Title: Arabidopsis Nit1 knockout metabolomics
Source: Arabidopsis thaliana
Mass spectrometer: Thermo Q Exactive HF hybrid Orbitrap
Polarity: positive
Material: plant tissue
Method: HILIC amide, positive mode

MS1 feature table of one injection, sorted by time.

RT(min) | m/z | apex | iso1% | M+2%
8.35 | 222.0798 | 1.8e6 | 15 | -
8.35 | 180.0658 | 8.3e5 | - | -
8.36 | 148.0793 | 5.1e6 | - | -
8.36 | 298.1323 | 3.0e6 | - | -
8.36 | 294.1190 | 2.9e6 | - | -
8.36 | 144.0657 | 2.9e6 | 4 | -
8.36 | 130.0864 | 1.9e6 | - | -
8.36 | 84.0809 | 1.3e6 | - | -
8.36 | 209.0447 | 1.1e6 | - | -
8.36 | 165.0872 | 9.8e5 | - | -
8.36 | 387.1622 | 8.7e5 | - | -
8.36 | 408.1142 | 1.9e6 | 25 | -
8.36 | 279.1013 | 1.1e6 | - | -
8.37 | 195.0688 | 4.1e6 | 10 | -
8.37 | 388.1820 | 2.0e6 | 16 | -
8.37 | 354.0791 | 1.7e6 | - | -
8.37 | 379.1038 | 1.5e6 | - | -
8.37 | 263.1241 | 1.4e6 | 8 | -
8.37 | 429.0435 | 1.3e6 | - | -
8.37 | 275.1353 | 1.3e6 | - | -
8.37 | 550.1990 | 9.1e5 | - | -
8.38 | 293.1169 | 5.2e6 | - | -
8.38 | 230.0791 | 4.9e6 | - | -
8.38 | 210.0799 | 2.4e6 | - | -
8.38 | 245.1135 | 5.5e6 | 13 | -
8.38 | 390.1611 | 2.3e6 | 17 | -
8.38 | 178.1076 | 1.6e6 | - | -
8.38 | 220.0819 | 9.9e5 | - | -
8.38 | 175.0716 | 9.1e5 | - | -
8.39 | 153.0759 | 5.0e6 | 8 | 12
8.39 | 315.1289 | 2.5e6 | 12 | -
8.39 | 117.0548 | 1.7e6 | - | -
8.39 | 231.1817 | 1.7e6 | - | -
8.40 | 337.1109 | 4.6e6 | 14 | -
8.40 | 116.0708 | 3.7e6 | - | -
8.40 | 118.0864 | 2.6e6 | 9 | -
8.40 | 353.0849 | 1.9e6 | - | -
8.40 | 370.0985 | 9.3e5 | - | -
8.40 | 88.0758 | 5.9e6 | 6 | -
8.40 | 173.0923 | 3.7e6 | 11 | -
8.40 | 128.0707 | 3.0e6 | - | -
8.40 | 730.1676 | 1.5e6 | - | -
8.40 | 192.1002 | 1.4e6 | - | -
8.40 | 360.1853 | 1.1e6 | - | -
8.40 | 150.0763 | 9.4e5 | - | -
8.41 | 97.0286 | 2.2e6 | - | -
8.42 | 266.1238 | 4.8e6 | 12 | -
8.43 | 192.0868 | 4.2e6 | 7 | -
8.43 | 187.1080 | 2.7e6 | - | -
8.43 | 146.0812 | 9.5e5 | - | -
8.44 | 100.0759 | 7.0e6 | - | -
8.44 | 128.1184 | 6.3e6 | 7 | -
8.44 | 146.1421 | 5.2e6 | 5 | -
8.44 | 90.0551 | 2.5e6 | - | -
8.44 | 114.1028 | 2.4e6 | - | -
8.44 | 198.1240 | 2.1e6 | - | -
8.44 | 72.0809 | 1.9e6 | - | -
8.44 | 98.0602 | 1.0e6 | - | -
8.44 | 74.0714 | 9.7e5 | - | -
8.45 | 402.2482 | 4.5e6 | - | -
8.46 | 280.0927 | 4.2e6 | - | -
8.46 | 296.0662 | 3.9e6 | - | -
8.46 | 259.2539 | 1.8e6 | - | -
8.47 | 125.0004 | 5.1e6 | - | -
8.47 | 253.1207 | 2.6e6 | - | -
8.47 | 98.9843 | 2.5e6 | - | -
8.47 | 263.2491 | 2.4e6 | - | -
8.47 | 256.9745 | 1.8e6 | - | -
8.47 | 184.0735 | 3.8e6 | - | -
8.47 | 169.0585 | 3.5e6 | - | -
8.47 | 64.7770 | 2.0e6 | - | -
8.47 | 64.7780 | 1.2e6 | - | -
8.48 | 393.1275 | 6.2e6 | - | -
8.48 | 263.2527 | 2.8e6 | - | -
8.48 | 149.2796 | 1.8e6 | - | -
8.49 | 293.1460 | 3.8e6 | - | -
8.49 | 144.9209 | 1.9e6 | - | -
8.50 | 135.0814 | 5.9e6 | - | -
8.50 | 185.0326 | 1.6e6 | - | -
8.50 | 151.1017 | 1.4e6 | - | -
8.50 | 129.0660 | 2.0e6 | - | -
8.51 | 356.1192 | 3.4e6 | - | -
8.51 | 258.0378 | 3.0e6 | - | -
8.51 | 106.0497 | 2.8e6 | - | -
8.51 | 147.5679 | 1.4e6 | - | -
8.51 | 153.1115 | 8.6e5 | - | -
8.53 | 485.1620 | 1.4e6 | - | -
8.54 | 149.2815 | 9.4e5 | - | -
8.54 | 134.0561 | 5.6e6 | - | -
8.54 | 61.0399 | 5.1e6 | - | -
8.54 | 171.0766 | 4.4e6 | - | -
8.54 | 212.1760 | 3.0e6 | - | -
8.54 | 258.2175 | 2.5e6 | - | -
8.54 | 230.1866 | 2.4e6 | - | -
8.54 | 316.1873 | 1.8e6 | - | -
8.54 | 83.0605 | 1.6e6 | - | -
8.54 | 278.1167 | 1.6e6 | - | -
8.54 | 146.5885 | 1.5e6 | - | -
8.54 | 117.0296 | 1.3e6 | - | -
8.54 | 98.9845 | 1.2e6 | - | -
8.55 | 130.0561 | 3.6e6 | - | -
8.55 | 130.0442 | 2.7e6 | - | -
8.55 | 323.1313 | 2.4e6 | - | -
8.55 | 280.1227 | 2.2e6 | - | -
8.55 | 130.0423 | 1.9e6 | - | -
8.55 | 444.1351 | 1.6e6 | - | -
8.55 | 375.0990 | 1.2e6 | - | -
8.55 | 146.5866 | 1.2e6 | - | -
8.55 | 258.1449 | 1.1e6 | - | -
8.56 | 261.1085 | 1.2e6 | - | -
8.56 | 134.0752 | 9.4e5 | - | -
8.56 | 215.0181 | 2.4e6 | - | -
8.56 | 133.0603 | 1.8e6 | - | -
8.56 | 148.0824 | 1.8e6 | - | -
8.56 | 346.1252 | 1.3e6 | - | -
8.57 | 219.0979 | 6.8e6 | 11 | -
8.57 | 244.1296 | 4.7e6 | 9 | -
8.57 | 199.0441 | 3.7e6 | - | -
8.57 | 90.0551 | 2.9e6 | - | -
8.57 | 266.1239 | 2.9e6 | - | -
8.57 | 280.1394 | 1.8e6 | - | -
8.57 | 120.0657 | 1.3e6 | - | -
8.57 | 152.0919 | 1.2e6 | - | -
8.57 | 100.1122 | 1.2e6 | - | -
8.57 | 230.1139 | 1.0e6 | - | -
8.57 | 221.1136 | 8.7e5 | - | -
8.57 | 172.0719 | 8.3e5 | - | -
8.58 | 118.0864 | 3.0e6 | - | -
8.58 | 256.1297 | 2.5e6 | - | -
8.58 | 265.1034 | 2.3e6 | - | -
8.58 | 457.1126 | 2.3e6 | - | -
8.58 | 142.0978 | 1.7e6 | - | -
8.58 | 286.2129 | 1.3e6 | - | -
8.58 | 245.1135 | 8.4e5 | - | -
8.59 | 305.1348 | 6.5e6 | 13 | -
8.59 | 231.1456 | 3.0e6 | - | -
8.59 | 129.0370 | 1.1e6 | - | -
8.59 | 294.1664 | 8.3e5 | - | -
8.60 | 309.1159 | 1.3e6 | - | -
8.60 | 185.0326 | 1.3e6 | - | -
8.60 | 242.1867 | 9.4e5 | - | -
8.60 | 439.1314 | 9.2e5 | - | -
8.60 | 163.0901 | 8.7e5 | - | -
8.61 | 100.0759 | 6.9e6 | - | -
8.61 | 260.0704 | 1.1e6 | - | -
8.62 | 134.0581 | 6.0e6 | - | -
8.62 | 74.0237 | 4.3e6 | - | -
8.62 | 98.0238 | 2.2e6 | - | -
8.62 | 276.1855 | 8.5e5 | - | -
8.62 | 293.0847 | 8.3e5 | - | -
8.62 | 265.1147 | 6.5e6 | - | -
8.62 | 150.0762 | 5.4e6 | - | -
8.62 | 171.0169 | 5.3e6 | - | -
8.62 | 175.1192 | 4.3e6 | - | -
8.62 | 70.0289 | 3.5e6 | - | -
8.62 | 365.1061 | 2.1e6 | - | -
8.62 | 475.1778 | 1.6e6 | - | -
8.62 | 233.1132 | 1.5e6 | - | -
8.62 | 157.0609 | 1.4e6 | - | -
8.62 | 264.1083 | 1.4e6 | - | -
8.62 | 156.0770 | 1.2e6 | - | -
8.62 | 360.1510 | 1.1e6 | - | -
8.62 | 131.2052 | 1.0e6 | - | -
8.62 | 134.9567 | 9.3e5 | - | -
8.62 | 144.0659 | 9.2e5 | - | -
8.62 | 138.5965 | 9.0e5 | - | -
8.63 | 132.6397 | 9.5e5 | - | -
8.64 | 102.0551 | 6.5e6 | - | -
8.64 | 133.4841 | 8.6e5 | - | -
8.64 | 162.0762 | 7.3e6 | 7 | -
8.64 | 499.1357 | 5.5e6 | 22 | 10
8.64 | 180.0869 | 3.7e6 | - | -
8.64 | 381.0801 | 1.1e6 | - | -
8.64 | 130.0434 | 1.1e6 | - | -
8.64 | 421.1030 | 9.6e5 | - | -
8.64 | 360.1402 | 8.5e5 | - | -
8.65 | 163.0714 | 1.6e6 | - | -
8.66 | 148.5586 | 9.7e5 | - | -
8.66 | 87.0634 | 1.6e6 | - | -
8.66 | 153.0920 | 1.6e6 | - | -
8.66 | 147.5679 | 1.3e6 | - | -
8.66 | 280.1144 | 1.2e6 | - | -
8.66 | 148.5562 | 1.0e6 | - | -
8.66 | 147.5655 | 9.3e5 | - | -
8.66 | 153.5872 | 8.2e5 | - | -
8.67 | 149.0578 | 6.1e6 | - | -
8.67 | 133.0684 | 5.1e6 | - | -
8.67 | 323.1939 | 3.8e6 | - | -
8.67 | 131.0341 | 3.6e6 | - | -
8.67 | 145.8832 | 2.3e6 | - | -
8.67 | 85.0286 | 2.1e6 | - | -
8.67 | 279.1016 | 1.8e6 | - | -
8.67 | 361.1837 | 1.4e6 | - | -
8.67 | 170.0427 | 1.4e6 | - | -
8.67 | 105.0740 | 1.3e6 | - | -
8.67 | 131.0472 | 1.2e6 | - | -
8.68 | 124.0395 | 6.7e6 | - | -
8.68 | 218.1139 | 3.6e6 | - | -
8.68 | 150.2857 | 2.3e6 | - | -
8.68 | 145.8848 | 2.2e6 | - | -
8.68 | 293.1172 | 1.5e6 | - | -
8.68 | 352.1177 | 1.4e6 | - | -
8.68 | 296.1347 | 1.1e6 | - | -
8.68 | 490.1777 | 9.0e5 | - | -
8.68 | 150.2876 | 1.2e6 | - | -
8.68 | 425.2037 | 9.0e5 | - | -
8.69 | 228.1711 | 3.9e6 | - | -
8.70 | 214.1666 | 6.3e6 | - | -
8.70 | 70.0653 | 4.9e6 | - | -
8.70 | 172.1447 | 2.8e6 | - | -
8.70 | 201.1600 | 2.4e6 | - | -
8.70 | 368.7342 | 1.8e6 | 37 | -
8.70 | 142.0977 | 1.4e6 | - | -
8.70 | 293.1348 | 9.0e5 | - | -
8.70 | 173.2820 | 8.9e5 | - | -
8.71 | 133.0973 | 2.7e6 | - | -
8.71 | 160.0739 | 1.6e6 | - | -
8.71 | 130.0977 | 1.4e6 | - | -
8.71 | 158.0927 | 1.1e6 | - | -
8.71 | 141.0660 | 1.0e6 | - | -
8.72 | 177.1003 | 6.3e6 | 8 | -
8.72 | 280.0853 | 3.7e6 | - | -
8.72 | 115.0868 | 3.6e6 | - | -
8.72 | 321.1774 | 3.3e6 | 13 | -
8.72 | 114.0552 | 3.1e6 | - | -
8.72 | 373.1816 | 2.3e6 | - | -
8.72 | 441.1555 | 1.1e6 | - | -
8.72 | 98.0602 | 1.1e6 | - | -
8.72 | 218.0665 | 9.0e5 | - | -
8.72 | 232.2024 | 2.5e6 | - | -
8.72 | 250.0925 | 1.0e6 | - | -
8.72 | 86.0602 | 9.6e5 | - | -
8.73 | 210.0800 | 1.5e6 | - | -
8.73 | 261.1562 | 1.5e6 | - | -
8.73 | 280.1440 | 1.1e6 | - | -
8.74 | 215.1505 | 8.4e5 | - | -
8.74 | 291.1304 | 3.4e6 | 12 | -
8.74 | 456.1634 | 2.5e6 | 24 | -
8.74 | 391.1594 | 2.0e6 | - | -
8.74 | 315.1014 | 1.9e6 | 8 | -
8.74 | 198.0971 | 1.3e6 | - | -
8.74 | 230.1140 | 1.0e6 | - | -
8.75 | 171.1494 | 4.8e6 | 11 | -
8.75 | 74.0966 | 2.1e6 | - | -
8.75 | 189.1733 | 2.0e6 | - | -
8.75 | 202.1665 | 1.5e6 | - | -
8.76 | 164.0920 | 3.7e6 | - | -
8.76 | 301.1697 | 3.5e6 | 16 | 8
8.76 | 431.1196 | 2.5e6 | - | -
8.76 | 277.1398 | 1.7e6 | 15 | -
8.76 | 238.0454 | 1.4e6 | - | -
8.76 | 198.0529 | 1.2e6 | - | -
8.77 | 244.2023 | 3.6e6 | 15 | -
8.77 | 322.1073 | 9.5e5 | - | -
8.78 | 88.0760 | 4.9e6 | 5 | -
8.78 | 279.1688 | 1.0e6 | - | -
8.78 | 221.1136 | 5.8e6 | 8 | -
8.78 | 280.1032 | 5.7e6 | 12 | -
8.78 | 252.1081 | 5.1e6 | 9 | -
8.78 | 282.1187 | 4.7e6 | - | -
8.78 | 309.1297 | 4.5e6 | 12 | -
8.78 | 428.0985 | 3.3e6 | - | -
8.78 | 118.0864 | 2.7e6 | - | -
8.78 | 277.1875 | 2.6e6 | 13 | -
8.78 | 234.0976 | 2.3e6 | - | -
8.78 | 246.0612 | 2.1e6 | 10 | -
8.78 | 132.0480 | 1.9e6 | - | -
8.78 | 333.1774 | 1.4e6 | - | -
8.78 | 124.0872 | 1.2e6 | - | -
8.78 | 120.0657 | 1.2e6 | - | -
8.78 | 146.0814 | 1.1e6 | - | -
8.78 | 262.0926 | 8.5e5 | - | -
8.79 | 321.1298 | 2.3e6 | - | -
8.79 | 507.1019 | 1.6e6 | - | -
8.79 | 523.0761 | 9.0e5 | - | -
8.80 | 72.0809 | 2.7e6 | - | -
8.82 | 615.2420 | 4.4e6 | 34 | -
8.82 | 132.9820 | 4.1e6 | - | -
8.82 | 524.5356 | 2.6e6 | - | -
8.82 | 73.0843 | 9.4e5 | - | -
8.82 | 130.7162 | 3.1e6 | - | -
8.82 | 129.3152 | 2.5e6 | - | -
8.82 | 115.0997 | 2.4e6 | - | -
8.83 | 66.0684 | 6.5e6 | - | -
8.83 | 97.0762 | 6.2e6 | - | -
8.83 | 131.5427 | 4.5e6 | - | -
8.83 | 524.5082 | 2.4e6 | - | -
8.83 | 189.1732 | 1.9e6 | - | -
8.84 | 524.5218 | 4.9e6 | - | -
8.84 | 132.9841 | 2.9e6 | - | -
8.84 | 98.9843 | 1.6e6 | - | -
8.84 | 577.4692 | 1.3e6 | - | -
8.84 | 130.7178 | 4.7e6 | - | -
8.84 | 129.3131 | 3.9e6 | - | -
8.84 | 297.2280 | 3.7e6 | - | -
8.84 | 360.1507 | 3.3e6 | - | -
8.84 | 433.2649 | 2.1e6 | - | -
8.84 | 248.2083 | 1.8e6 | - | -
8.84 | 73.0637 | 1.3e6 | - | -
8.84 | 153.1113 | 1.1e6 | - | -
8.84 | 299.2251 | 1.1e6 | - | -
8.85 | 131.1011 | 7.2e6 | - | -
8.85 | 131.1555 | 5.3e6 | - | -
8.85 | 173.0212 | 3.2e6 | - | -
8.85 | 261.2515 | 2.8e6 | - | -
8.85 | 333.2724 | 2.3e6 | - | -
8.85 | 114.1077 | 1.6e6 | - | -
8.85 | 263.0336 | 1.2e6 | - | -
8.86 | 131.5448 | 2.2e6 | - | -
8.88 | 162.0763 | 1.7e6 | - | -
8.88 | 180.0869 | 1.4e6 | - | -
8.88 | 163.0902 | 9.7e5 | - | -
8.89 | 100.0758 | 6.8e6 | - | -
8.89 | 478.1929 | 1.2e6 | - | -
8.90 | 287.1355 | 1.5e6 | - | -
8.91 | 233.1611 | 1.4e6 | - | -
8.91 | 204.1479 | 9.5e5 | - | -
8.92 | 100.0759 | 7.1e6 | 6 | -
8.92 | 301.1148 | 2.2e6 | - | -
8.92 | 172.0719 | 1.6e6 | - | -
8.92 | 151.6257 | 8.5e5 | - | -
8.92 | 187.1444 | 4.0e6 | 11 | -
8.92 | 244.2024 | 1.0e6 | - | -
8.93 | 161.1399 | 5.4e6 | 8 | -
8.93 | 170.0927 | 4.0e6 | 9 | -
8.93 | 176.1033 | 1.3e6 | - | -
8.94 | 74.0602 | 1.0e6 | - | -
8.94 | 84.0446 | 2.5e6 | - | -
8.94 | 252.1082 | 1.3e6 | 15 | -
8.95 | 118.0864 | 2.6e6 | - | -
8.95 | 286.1136 | 1.8e6 | - | -
8.95 | 168.9900 | 1.6e6 | - | -
8.95 | 615.1759 | 1.5e6 | - | -
8.95 | 77.0211 | 1.3e6 | - | -
8.95 | 77.0225 | 8.9e5 | - | -
8.96 | 289.1511 | 6.3e6 | 11 | -
8.96 | 330.0737 | 2.4e6 | 10 | -
8.96 | 116.0708 | 2.3e6 | - | -
8.96 | 106.0501 | 2.0e6 | - | -
8.96 | 102.0552 | 1.5e6 | - | -
8.96 | 346.0478 | 1.3e6 | - | -
8.96 | 288.0654 | 1.2e6 | - | -
8.96 | 282.1188 | 9.1e5 | - | -
8.97 | 231.0980 | 7.1e6 | - | -
8.97 | 198.0893 | 5.8e6 | 6 | -
8.97 | 291.1192 | 5.2e6 | 12 | -
8.97 | 338.1089 | 2.8e6 | - | -
8.97 | 321.1298 | 2.2e6 | 11 | -
8.97 | 273.1086 | 1.9e6 | 11 | -
8.97 | 175.1192 | 1.7e6 | 5 | -
8.97 | 218.1139 | 1.5e6 | - | -
8.97 | 77.2806 | 1.4e6 | - | -
8.97 | 296.0981 | 1.4e6 | - | -
8.97 | 353.1561 | 1.3e6 | 13 | -
8.97 | 266.0877 | 1.3e6 | - | -
8.97 | 425.1773 | 1.2e6 | - | -
8.97 | 256.1297 | 1.0e6 | - | -
8.97 | 248.1244 | 9.7e5 | - | -
8.97 | 77.2820 | 8.8e5 | - | -
8.97 | 279.1192 | 8.6e5 | - | -
8.98 | 100.0759 | 7.3e6 | - | -
8.99 | 325.0437 | 3.7e6 | 10 | -
8.99 | 156.0422 | 2.2e6 | - | -
8.99 | 219.1707 | 4.7e6 | 12 | -
8.99 | 238.0925 | 1.7e6 | 12 | -
8.99 | 746.2363 | 1.1e6 | 30 | -
9.00 | 193.1319 | 5.2e6 | 19 | -
9.00 | 258.1453 | 5.1e6 | 11 | -
9.00 | 212.1051 | 3.0e6 | 8 | -
9.00 | 129.0371 | 9.4e5 | - | -
9.01 | 90.0551 | 1.4e6 | - | -
9.01 | 164.0742 | 8.9e5 | - | -
9.02 | 339.1087 | 4.5e6 | 8 | -
9.02 | 188.1509 | 3.8e6 | 5 | -
9.02 | 199.1318 | 1.1e6 | - | -
9.02 | 184.0545 | 9.6e5 | - | -
9.02 | 187.0714 | 2.5e6 | - | -
9.03 | 100.0759 | 7.4e6 | - | -
9.03 | 353.1243 | 7.0e6 | 10 | -
9.03 | 206.1524 | 4.9e6 | 20 | -
9.04 | 550.2063 | 4.8e6 | 18 | -
9.04 | 206.0555 | 2.7e6 | - | -
9.04 | 222.0295 | 2.0e6 | - | -
9.04 | 492.1959 | 1.7e6 | - | -
9.04 | 381.1558 | 1.4e6 | - | -
9.05 | 233.1612 | 4.8e6 | 12 | -
9.05 | 91.7830 | 2.7e6 | - | -
9.05 | 371.2423 | 1.9e6 | - | -
9.05 | 91.7848 | 1.6e6 | - | -
9.05 | 189.1734 | 1.3e6 | - | -
9.05 | 184.7601 | 1.1e6 | - | -
9.06 | 183.3892 | 2.6e6 | - | -
9.06 | 184.7630 | 2.5e6 | - | -
9.06 | 104.1072 | 1.5e6 | - | -
9.06 | 262.0511 | 1.2e6 | - | -
9.07 | 125.0000 | 5.3e6 | - | -
9.07 | 86.0965 | 2.5e6 | - | -
9.07 | 119.0532 | 2.0e6 | - | -
9.07 | 136.0575 | 1.7e6 | - | -
9.07 | 304.1510 | 1.6e6 | - | -
